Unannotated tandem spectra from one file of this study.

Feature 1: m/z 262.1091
262.1091 ... 100.00
